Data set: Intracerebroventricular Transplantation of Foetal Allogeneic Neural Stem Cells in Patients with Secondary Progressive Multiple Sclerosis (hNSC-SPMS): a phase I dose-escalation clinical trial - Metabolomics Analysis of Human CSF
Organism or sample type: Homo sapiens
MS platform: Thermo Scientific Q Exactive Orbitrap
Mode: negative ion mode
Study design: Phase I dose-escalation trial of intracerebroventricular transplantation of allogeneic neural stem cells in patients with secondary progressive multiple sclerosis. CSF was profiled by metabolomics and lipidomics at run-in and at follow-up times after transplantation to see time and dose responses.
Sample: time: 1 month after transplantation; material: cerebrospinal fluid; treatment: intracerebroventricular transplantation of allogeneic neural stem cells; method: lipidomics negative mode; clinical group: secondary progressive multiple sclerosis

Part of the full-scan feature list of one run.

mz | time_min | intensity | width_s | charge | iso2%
209.1041 | 0.06 | 9.8e3 | 6 | - | -
150.0744 | 0.07 | 7.7e3 | 3 | - | -
174.0013 | 0.07 | 7.2e3 | 4 | - | -
447.0828 | 0.08 | 1.0e4 | 5 | - | -
191.1185 | 0.08 | 8.0e3 | 6 | - | -
229.1445 | 0.08 | 7.3e3 | 5 | - | -
327.1929 | 0.08 | 7.0e3 | 2 | - | -
175.8881 | 0.09 | 8.3e3 | 7 | - | -
293.1624 | 0.09 | 7.4e3 | 7 | - | -
258.1250 | 0.10 | 9.4e3 | 4 | - | -
188.8841 | 0.10 | 8.2e3 | 5 | - | -
372.0666 | 0.10 | 7.7e3 | 3 | - | -
154.1058 | 0.10 | 7.6e3 | 4 | - | -
237.9926 | 0.10 | 9.1e3 | 5 | - | -
251.1153 | 0.10 | 7.9e3 | 5 | - | -
274.1315 | 0.10 | 6.6e3 | 4 | - | -
232.1554 | 0.11 | 9.0e3 | 2 | - | -
307.1781 | 0.11 | 8.2e3 | 4 | - | -
276.1358 | 0.11 | 8.1e3 | 7 | - | -
184.1167 | 0.11 | 7.7e3 | 4 | - | -
164.0458 | 0.11 | 7.7e3 | 6 | - | -
197.1179 | 0.11 | 7.5e3 | 3 | - | -
298.1776 | 0.11 | 7.1e3 | 3 | - | -
216.0889 | 0.12 | 8.9e3 | 5 | - | -
201.1241 | 0.12 | 8.7e3 | 5 | - | -
183.0667 | 0.12 | 8.3e3 | 7 | - | -
194.1181 | 0.12 | 7.9e3 | 4 | - | -
671.0998 | 0.12 | 1.2e4 | 5 | - | -
142.0863 | 0.12 | 9.4e3 | 6 | - | -
212.0932 | 0.12 | 8.0e3 | 5 | - | -
191.1014 | 0.12 | 7.2e3 | 3 | - | -
285.1360 | 0.12 | 7.1e3 | 4 | - | -
197.1543 | 0.12 | 6.2e3 | 5 | - | -
172.0873 | 0.14 | 7.5e3 | 6 | - | -
256.1305 | 0.14 | 6.9e3 | 2 | - | -
133.0760 | 0.14 | 8.1e3 | 4 | - | -
306.1828 | 0.15 | 1.1e4 | 4 | - | -
161.0824 | 0.15 | 1.1e4 | 5 | - | -
580.5603 | 0.22 | 1.1e5 | 5 | - | -
213.0014 | 0.24 | 1.1e5 | 5 | - | -
